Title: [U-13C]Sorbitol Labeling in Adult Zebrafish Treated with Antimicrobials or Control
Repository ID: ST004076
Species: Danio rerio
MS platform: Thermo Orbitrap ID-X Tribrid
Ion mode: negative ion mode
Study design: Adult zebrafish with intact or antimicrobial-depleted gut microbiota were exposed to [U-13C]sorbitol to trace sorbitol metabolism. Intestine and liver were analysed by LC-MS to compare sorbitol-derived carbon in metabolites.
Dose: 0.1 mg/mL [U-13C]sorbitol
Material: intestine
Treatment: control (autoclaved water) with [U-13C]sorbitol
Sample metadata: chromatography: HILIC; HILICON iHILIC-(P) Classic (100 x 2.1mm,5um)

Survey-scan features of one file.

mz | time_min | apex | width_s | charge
151.043 | 3.26 | 4.3e3 | 4 | -
76.970 | 3.27 | 7.1e3 | 28 | -
83.014 | 3.28 | 7.2e3 | 10 | -
94.981 | 3.30 | 6.6e4 | 4 | -
326.111 | 3.32 | 6.3e4 | 9 | 1
329.085 | 3.32 | 1.2e4 | 11 | 1
266.089 | 3.32 | 6.4e3 | 12 | 1
302.066 | 3.32 | 5.8e3 | 8 | -
229.028 | 3.32 | 4.8e3 | 10 | -
195.087 | 3.32 | 4.4e3 | 12 | -
197.043 | 3.33 | 9.9e3 | 10 | -
76.970 | 3.33 | 5.3e3 | 4 | -
119.947 | 3.33 | 4.6e3 | 6 | -
114.936 | 3.34 | 1.8e4 | 6 | -
145.018 | 3.34 | 4.7e3 | 11 | -
135.066 | 3.34 | 4.1e3 | 6 | -
87.045 | 3.34 | 3.8e3 | 2 | -
99.009 | 3.35 | 2.6e4 | 10 | -
151.061 | 3.35 | 2.6e4 | 8 | 1
141.019 | 3.35 | 1.0e4 | 13 | -
161.045 | 3.35 | 6.4e3 | 19 | -
155.005 | 3.35 | 3.6e3 | 4 | -
166.054 | 3.35 | 3.5e3 | 25 | -
155.005 | 3.36 | 4.4e3 | 8 | -
229.062 | 3.37 | 5.1e4 | 7 | 1
242.013 | 3.38 | 8.8e3 | 8 | -
121.039 | 3.38 | 3.5e3 | 47 | -
94.981 | 3.39 | 7.9e4 | 15 | -
99.009 | 3.39 | 2.8e4 | 8 | -
147.030 | 3.39 | 4.1e3 | 13 | -
318.094 | 3.40 | 5.5e3 | 10 | -
230.065 | 3.40 | 4.2e3 | 8 | -
112.052 | 3.41 | 6.4e4 | 12 | 1
87.045 | 3.42 | 7.5e3 | 13 | -
315.120 | 3.42 | 6.6e3 | 10 | 1
73.029 | 3.43 | 2.0e4 | 6 | -
151.044 | 3.43 | 4.6e3 | 4 | -
322.087 | 3.45 | 7.9e3 | 10 | -
97.029 | 3.46 | 4.7e3 | 8 | -
110.976 | 3.49 | 6.2e4 | 7 | -
114.936 | 3.51 | 1.5e4 | 6 | -
246.080 | 3.54 | 4.9e3 | 12 | -
141.020 | 3.55 | 1.1e4 | 15 | -
116.928 | 3.55 | 9.5e3 | 44 | -
155.005 | 3.55 | 4.1e3 | 16 | -
146.966 | 3.56 | 1.2e5 | 4 | -
103.042 | 3.56 | 2.6e4 | 7 | -
103.039 | 3.56 | 1.1e4 | 4 | -
88.041 | 3.56 | 3.7e3 | 4 | -
68.996 | 3.58 | 2.2e4 | 74 | -
103.042 | 3.58 | 6.2e3 | 12 | -
98.025 | 3.58 | 5.3e3 | 12 | -
99.009 | 3.59 | 2.1e4 | 8 | -
88.004 | 3.59 | 4.4e3 | 25 | -
151.043 | 3.60 | 5.3e3 | 16 | -
73.030 | 3.61 | 8.1e4 | 18 | -
73.030 | 3.63 | 7.9e4 | 2 | 1
172.098 | 3.63 | 7.4e3 | 8 | -
347.073 | 3.63 | 4.4e3 | 7 | -
210.044 | 3.63 | 3.7e3 | 11 | -
75.009 | 3.64 | 7.6e3 | 15 | -
243.055 | 3.64 | 3.9e3 | 5 | -
134.895 | 3.65 | 3.2e4 | 11 | -
141.019 | 3.65 | 7.2e3 | 7 | -
75.009 | 3.65 | 5.2e3 | 5 | -
147.030 | 3.65 | 4.9e3 | 10 | -
243.071 | 3.65 | 4.6e3 | 6 | -
87.003 | 3.65 | 3.7e3 | 12 | -
101.061 | 3.65 | 3.4e3 | 5 | -
144.012 | 3.66 | 1.7e4 | 11 | 1
100.022 | 3.66 | 8.9e3 | 11 | -
119.947 | 3.67 | 5.6e3 | 62 | -
100.023 | 3.67 | 5.5e3 | 8 | -
145.050 | 3.67 | 4.9e3 | 11 | -
162.982 | 3.68 | 2.2e4 | 13 | -
114.936 | 3.68 | 1.2e4 | 8 | -
325.065 | 3.68 | 7.2e3 | 8 | -
111.020 | 3.69 | 3.3e4 | 8 | 1
185.009 | 3.69 | 5.1e3 | 8 | -
182.989 | 3.70 | 1.2e5 | 132 | -
131.071 | 3.71 | 1.2e4 | 9 | -
110.024 | 3.71 | 4.6e3 | 10 | -
331.078 | 3.72 | 7.7e3 | 7 | -
147.030 | 3.72 | 4.2e3 | 5 | -
169.011 | 3.74 | 5.2e3 | 11 | -
253.033 | 3.74 | 3.7e3 | 8 | -
251.078 | 3.75 | 1.3e4 | 10 | 1
114.936 | 3.75 | 1.1e4 | 4 | -
116.935 | 3.75 | 3.5e3 | 11 | -
122.025 | 3.76 | 3.7e4 | 10 | -
261.025 | 3.76 | 3.8e3 | 8 | -
147.030 | 3.77 | 3.5e3 | 3 | -
99.009 | 3.80 | 2.2e4 | 7 | -
87.010 | 3.80 | 1.4e4 | 4 | -
87.010 | 3.80 | 1.2e4 | 7 | -
141.020 | 3.80 | 9.3e3 | 13 | -
217.034 | 3.83 | 3.8e3 | 9 | -
114.936 | 3.84 | 1.0e4 | 6 | -
99.009 | 3.85 | 2.6e4 | 10 | -
147.030 | 3.85 | 4.5e3 | 5 | -
475.201 | 3.86 | 3.9e3 | 10 | 1
92.025 | 3.87 | 5.9e3 | 9 | -
136.028 | 3.88 | 4.1e3 | 8 | -
173.082 | 3.90 | 4.1e4 | 9 | -
327.072 | 3.90 | 9.5e3 | 11 | -
136.891 | 3.90 | 4.9e3 | 25 | -
117.056 | 3.91 | 5.7e3 | 16 | -
129.092 | 3.91 | 3.4e3 | 31 | -
142.998 | 3.92 | 4.8e3 | 13 | -
117.056 | 3.93 | 4.0e3 | 6 | -
195.033 | 3.95 | 8.1e4 | 8 | -
205.098 | 3.95 | 5.6e3 | 11 | -
379.083 | 3.95 | 4.2e3 | 9 | -
263.023 | 3.96 | 1.3e4 | 8 | 1
341.124 | 3.96 | 6.6e3 | 10 | 1
135.066 | 3.96 | 3.9e3 | 10 | -
261.087 | 3.97 | 5.7e3 | 11 | 1
171.114 | 3.98 | 1.2e4 | 14 | -
131.035 | 3.98 | 9.1e3 | 15 | -
193.071 | 3.98 | 9.0e3 | 10 | 1
87.045 | 3.98 | 5.9e3 | 12 | -
193.073 | 4.00 | 6.3e3 | 4 | 1
167.046 | 4.00 | 4.5e3 | 13 | -
208.985 | 4.01 | 6.9e3 | 57 | -
71.014 | 4.04 | 8.6e4 | 7 | -
220.064 | 4.04 | 8.7e3 | 11 | -
99.009 | 4.05 | 3.4e4 | 8 | 1
227.999 | 4.05 | 3.9e3 | 17 | -
94.981 | 4.06 | 9.2e4 | 15 | -
119.037 | 4.06 | 1.5e4 | 8 | -
141.020 | 4.06 | 9.6e3 | 7 | -
193.073 | 4.06 | 4.2e3 | 4 | -
116.935 | 4.06 | 3.9e3 | 11 | -
155.005 | 4.06 | 3.8e3 | 6 | -
83.025 | 4.07 | 6.0e3 | 5 | -
139.037 | 4.08 | 7.4e3 | 10 | -
226.012 | 4.08 | 3.8e3 | 21 | -
114.936 | 4.09 | 1.1e4 | 10 | -
99.009 | 4.10 | 3.7e4 | 4 | -
71.014 | 4.11 | 8.0e4 | 6 | 1
163.061 | 4.11 | 6.2e3 | 12 | -
226.997 | 4.12 | 1.3e5 | 21 | -
228.993 | 4.12 | 2.3e4 | 22 | -
188.986 | 4.12 | 1.3e4 | 8 | 1
76.970 | 4.12 | 8.7e3 | 10 | -
142.998 | 4.13 | 3.9e3 | 6 | -
113.000 | 4.13 | 3.5e3 | 4 | -
141.019 | 4.15 | 9.1e3 | 9 | -
75.009 | 4.15 | 3.5e3 | 10 | -
143.035 | 4.16 | 6.1e3 | 62 | -
121.031 | 4.16 | 3.5e3 | 16 | -
71.014 | 4.17 | 4.3e4 | 3 | -
123.902 | 4.17 | 4.3e4 | 61 | -
162.982 | 4.18 | 2.6e4 | 58 | -
142.998 | 4.18 | 4.2e3 | 15 | -
126.905 | 4.19 | 6.6e3 | 8 | -
99.009 | 4.21 | 2.8e4 | 7 | -
114.936 | 4.21 | 1.4e4 | 6 | -
201.124 | 4.21 | 4.2e3 | 15 | -
217.003 | 4.22 | 1.3e4 | 69 | 1
141.020 | 4.23 | 8.8e3 | 28 | -
254.022 | 4.24 | 6.3e3 | 5 | -
151.043 | 4.24 | 5.9e3 | 25 | -
128.035 | 4.25 | 2.6e4 | 11 | 1
343.086 | 4.26 | 8.1e4 | 8 | 1
114.936 | 4.26 | 1.1e4 | 4 | -
258.044 | 4.27 | 2.2e4 | 8 | 1
174.956 | 4.29 | 4.5e3 | 51 | -
254.007 | 4.29 | 3.9e3 | 13 | -
225.926 | 4.31 | 8.2e3 | 10 | -
273.076 | 4.31 | 5.2e3 | 14 | -
120.039 | 4.32 | 1.8e4 | 5 | 1
114.936 | 4.32 | 1.3e4 | 9 | -
124.984 | 4.34 | 5.4e4 | 8 | -
161.913 | 4.34 | 1.1e4 | 11 | -
256.019 | 4.34 | 6.1e3 | 21 | -
169.098 | 4.34 | 6.1e3 | 27 | -
209.949 | 4.35 | 2.6e4 | 8 | 1
143.991 | 4.35 | 1.4e4 | 13 | -
231.943 | 4.35 | 1.3e4 | 13 | -
162.940 | 4.35 | 7.5e3 | 12 | -
132.012 | 4.37 | 6.0e3 | 10 | -
316.921 | 4.37 | 4.0e3 | 14 | -
255.019 | 4.38 | 2.4e4 | 22 | -
147.066 | 4.38 | 1.9e4 | 12 | 1
146.968 | 4.38 | 8.1e3 | 5 | -
119.037 | 4.39 | 1.7e4 | 10 | -
254.008 | 4.40 | 3.9e3 | 10 | -
124.040 | 4.40 | 3.6e3 | 36 | -
99.009 | 4.41 | 2.0e4 | 6 | -
106.041 | 4.41 | 3.8e3 | 8 | -
114.936 | 4.43 | 1.3e4 | 15 | -
389.091 | 4.44 | 1.7e4 | 9 | 1
141.020 | 4.44 | 6.0e3 | 36 | -
221.030 | 4.45 | 5.9e3 | 9 | -
253.031 | 4.46 | 1.2e4 | 33 | 1
142.998 | 4.46 | 4.3e3 | 10 | -
217.119 | 4.47 | 6.4e3 | 24 | -
117.019 | 4.47 | 5.1e3 | 25 | -
147.030 | 4.47 | 3.4e3 | 4 | -
185.043 | 4.49 | 5.8e3 | 11 | -
75.009 | 4.51 | 4.0e3 | 2 | -
104.043 | 4.52 | 2.7e4 | 9 | 1
111.009 | 4.56 | 1.5e4 | 20 | -
464.105 | 4.56 | 6.0e3 | 8 | -
281.099 | 4.57 | 2.5e4 | 13 | 1
130.051 | 4.57 | 1.2e4 | 12 | -
149.045 | 4.57 | 3.6e3 | 8 | -
226.997 | 4.58 | 7.1e4 | 12 | 1
208.985 | 4.58 | 5.0e3 | 15 | -
173.009 | 4.59 | 1.1e4 | 27 | -
231.549 | 4.59 | 9.4e3 | 12 | -
118.992 | 4.59 | 6.7e3 | 15 | -
142.998 | 4.59 | 5.2e3 | 9 | -
99.009 | 4.60 | 3.8e4 | 2 | -
88.040 | 4.60 | 1.1e4 | 20 | -
177.096 | 4.61 | 1.9e4 | 4 | -
123.902 | 4.62 | 4.5e4 | 20 | -
151.043 | 4.62 | 4.3e3 | 8 | -
94.981 | 4.63 | 3.2e4 | 6 | -
147.030 | 4.63 | 6.9e3 | 8 | -
214.021 | 4.64 | 9.3e3 | 7 | -
179.067 | 4.64 | 5.8e3 | 15 | -
263.023 | 4.65 | 5.6e4 | 8 | 1
152.048 | 4.65 | 7.6e3 | 10 | -
226.012 | 4.65 | 4.7e3 | 10 | -
190.037 | 4.65 | 3.7e3 | 10 | -
125.900 | 4.66 | 1.7e4 | 28 | -
116.072 | 4.66 | 1.2e4 | 10 | -
101.061 | 4.66 | 5.6e3 | 3 | -
71.014 | 4.66 | 4.9e3 | 7 | -
133.050 | 4.66 | 4.0e3 | 13 | -
142.999 | 4.66 | 3.9e3 | 8 | -
115.040 | 4.66 | 3.9e3 | 4 | -
116.929 | 4.66 | 3.4e3 | 5 | -
102.056 | 4.67 | 4.8e4 | 8 | -
114.936 | 4.67 | 1.1e4 | 4 | -
117.056 | 4.67 | 5.4e3 | 8 | -
112.988 | 4.67 | 4.5e3 | 8 | -
112.988 | 4.67 | 3.4e3 | 10 | -
99.009 | 4.68 | 4.4e4 | 5 | -
190.035 | 4.68 | 6.8e3 | 20 | -
143.035 | 4.69 | 1.2e5 | 8 | 1
165.019 | 4.69 | 1.3e4 | 8 | 1
99.045 | 4.69 | 1.1e4 | 8 | -
248.975 | 4.69 | 4.2e3 | 8 | -
120.039 | 4.70 | 4.3e3 | 5 | -
99.009 | 4.71 | 3.7e4 | 3 | -
125.900 | 4.71 | 1.1e4 | 7 | -
176.098 | 4.72 | 7.8e3 | 11 | -
210.044 | 4.72 | 7.1e3 | 10 | 1
114.937 | 4.72 | 3.6e3 | 8 | -
173.010 | 4.73 | 4.6e3 | 10 | -
102.057 | 4.75 | 1.0e4 | 5 | -
92.034 | 4.75 | 1.0e4 | 3 | -
206.105 | 4.75 | 7.0e3 | 8 | 1
206.103 | 4.76 | 1.1e4 | 7 | 1
129.020 | 4.76 | 6.1e3 | 6 | -
151.027 | 4.77 | 5.6e3 | 2 | -
111.010 | 4.77 | 4.2e3 | 4 | -
267.065 | 4.79 | 1.2e4 | 6 | -
267.062 | 4.79 | 6.3e3 | 9 | -
384.153 | 4.80 | 1.9e4 | 8 | 1
281.052 | 4.80 | 1.4e4 | 11 | 1
226.998 | 4.81 | 1.6e4 | 12 | -
179.058 | 4.81 | 6.6e3 | 10 | -
250.075 | 4.82 | 1.4e4 | 15 | 1
135.031 | 4.82 | 1.2e4 | 4 | -
171.029 | 4.82 | 6.2e3 | 17 | 1
357.106 | 4.83 | 6.2e4 | 8 | -
268.074 | 4.83 | 1.3e4 | 8 | -
349.077 | 4.83 | 5.3e3 | 10 | -
186.047 | 4.83 | 4.2e3 | 13 | -
263.041 | 4.83 | 4.1e3 | 13 | -
498.359 | 4.84 | 8.2e3 | 10 | -
268.071 | 4.85 | 1.3e4 | 10 | -
179.056 | 4.85 | 1.0e4 | 11 | -
130.089 | 4.85 | 5.5e3 | 9 | -
270.083 | 4.85 | 4.4e3 | 9 | -
535.156 | 4.86 | 1.6e4 | 7 | 1
303.051 | 4.86 | 7.3e3 | 14 | -
201.040 | 4.86 | 5.0e3 | 14 | -
173.423 | 4.86 | 4.1e3 | 11 | -
267.081 | 4.87 | 1.4e4 | 7 | -
267.085 | 4.87 | 8.8e3 | 7 | -
186.045 | 4.87 | 7.5e3 | 13 | -
201.038 | 4.87 | 7.2e3 | 14 | 1
470.191 | 4.87 | 3.9e3 | 9 | -
379.088 | 4.87 | 3.6e3 | 9 | -
267.068 | 4.88 | 1.5e4 | 8 | -
164.073 | 4.88 | 8.7e3 | 2 | -
358.109 | 4.88 | 6.9e3 | 9 | -
330.070 | 4.88 | 9.0e3 | 11 | -
73.030 | 4.88 | 4.5e3 | 7 | -
173.424 | 4.88 | 3.8e3 | 10 | -
92.035 | 4.89 | 2.2e4 | 10 | -
176.094 | 4.89 | 1.6e4 | 5 | -
171.027 | 4.89 | 1.2e4 | 18 | -
143.036 | 4.89 | 1.2e4 | 6 | -
135.031 | 4.89 | 1.0e4 | 5 | -
89.030 | 4.89 | 6.8e3 | 3 | -
89.009 | 4.89 | 4.7e3 | 8 | -
89.033 | 4.89 | 4.2e3 | 11 | -
187.042 | 4.90 | 3.9e4 | 12 | -
127.004 | 4.90 | 9.7e3 | 2 | -
91.031 | 4.90 | 5.0e3 | 3 | -
256.029 | 4.90 | 4.0e3 | 11 | -
210.090 | 4.91 | 3.8e3 | 15 | -
177.042 | 4.94 | 3.3e4 | 4 | -
165.077 | 4.94 | 5.9e3 | 4 | -
236.007 | 4.94 | 5.7e3 | 29 | -
210.088 | 4.95 | 6.4e3 | 16 | -
160.063 | 4.96 | 4.7e3 | 4 | -
187.043 | 4.97 | 1.5e4 | 4 | 1
146.967 | 4.97 | 6.4e3 | 4 | -
99.009 | 4.97 | 6.2e3 | 13 | -
202.108 | 4.97 | 4.7e3 | 12 | -
369.068 | 4.97 | 3.5e3 | 8 | -
158.119 | 4.98 | 5.5e3 | 11 | -
147.046 | 4.98 | 4.3e3 | 7 | -
305.009 | 4.98 | 3.6e3 | 13 | -
178.044 | 5.01 | 3.9e3 | 10 | -
127.004 | 5.02 | 1.1e5 | 6 | 1
164.068 | 5.02 | 6.0e3 | 8 | -
217.005 | 5.02 | 5.4e3 | 11 | -
254.016 | 5.03 | 1.1e5 | 26 | 1
73.030 | 5.03 | 4.6e4 | 13 | 1
130.081 | 5.03 | 3.8e3 | 8 | -
119.037 | 5.04 | 3.8e3 | 7 | -
255.235 | 5.05 | 1.0e4 | 6 | -
146.018 | 5.05 | 5.2e3 | 10 | -
127.004 | 5.06 | 1.0e5 | 4 | -
160.062 | 5.07 | 5.5e4 | 7 | 1
68.996 | 5.08 | 5.1e3 | 10 | -
147.045 | 5.09 | 3.0e4 | 10 | 1
112.052 | 5.09 | 4.2e3 | 4 | -
125.900 | 5.11 | 1.9e4 | 12 | -
164.068 | 5.11 | 8.9e3 | 4 | 1
212.092 | 5.11 | 6.3e3 | 10 | -
246.075 | 5.12 | 3.9e3 | 13 | -
101.025 | 5.13 | 5.0e3 | 7 | -
164.078 | 5.13 | 4.2e3 | 11 | -
169.062 | 5.13 | 4.0e3 | 10 | -
130.090 | 5.14 | 2.9e4 | 8 | -
212.090 | 5.14 | 9.7e3 | 10 | 1
162.984 | 5.14 | 4.6e3 | 29 | -
199.040 | 5.14 | 4.2e3 | 4 | -
133.051 | 5.14 | 3.6e3 | 10 | -
130.090 | 5.15 | 5.1e4 | 10 | -
256.059 | 5.15 | 1.8e4 | 10 | -
226.075 | 5.15 | 5.6e3 | 10 | -
88.041 | 5.15 | 3.8e3 | 10 | -
164.077 | 5.16 | 9.5e3 | 11 | -
134.866 | 5.16 | 6.5e3 | 10 | -
83.026 | 5.16 | 3.8e3 | 6 | -
151.040 | 5.18 | 1.1e4 | 7 | -
125.900 | 5.19 | 2.2e4 | 11 | -
258.056 | 5.19 | 5.4e3 | 10 | -
99.009 | 5.20 | 4.2e3 | 10 | -
199.032 | 5.20 | 3.6e3 | 2 | -
141.020 | 5.21 | 6.2e3 | 5 | -
216.051 | 5.21 | 5.1e3 | 7 | -
78.959 | 5.21 | 4.7e3 | 5 | -
154.051 | 5.22 | 9.0e3 | 7 | -
199.032 | 5.22 | 6.5e3 | 6 | -
201.026 | 5.22 | 3.4e3 | 4 | -
125.001 | 5.24 | 7.1e3 | 6 | -
269.066 | 5.25 | 5.3e3 | 6 | -
88.041 | 5.25 | 3.8e3 | 7 | -
78.959 | 5.26 | 1.5e4 | 4 | -
420.128 | 5.26 | 1.1e4 | 7 | -
399.083 | 5.26 | 1.1e4 | 5 | 1
391.065 | 5.26 | 6.4e3 | 5 | 1
281.041 | 5.26 | 5.3e3 | 9 | -
217.003 | 5.27 | 2.3e4 | 13 | -
284.015 | 5.27 | 7.3e3 | 8 | -
421.065 | 5.27 | 4.0e3 | 5 | -
149.048 | 5.27 | 3.4e3 | 4 | -
199.033 | 5.29 | 7.0e3 | 5 | -
226.998 | 5.29 | 5.0e3 | 5 | -
141.013 | 5.29 | 3.8e3 | 5 | -
267.075 | 5.30 | 5.4e3 | 4 | -
150.049 | 5.31 | 6.7e3 | 8 | 1
217.083 | 5.31 | 5.4e3 | 7 | -
201.025 | 5.31 | 4.5e3 | 13 | -
99.009 | 5.31 | 3.8e3 | 4 | -
258.075 | 5.31 | 3.6e3 | 7 | -
207.087 | 5.31 | 3.5e3 | 7 | -
129.056 | 5.32 | 3.6e3 | 7 | -
285.094 | 5.33 | 2.0e4 | 7 | 1
222.098 | 5.33 | 1.0e4 | 9 | -
201.113 | 5.33 | 3.6e3 | 7 | -
238.075 | 5.33 | 3.5e3 | 6 | -
116.035 | 5.34 | 8.3e3 | 7 | -
187.108 | 5.34 | 4.3e3 | 10 | -
103.040 | 5.35 | 5.7e4 | 7 | 1
125.900 | 5.35 | 2.3e4 | 11 | -
353.163 | 5.35 | 1.4e4 | 5 | 2
280.104 | 5.35 | 1.4e4 | 42 | -
284.082 | 5.35 | 8.5e3 | 20 | -
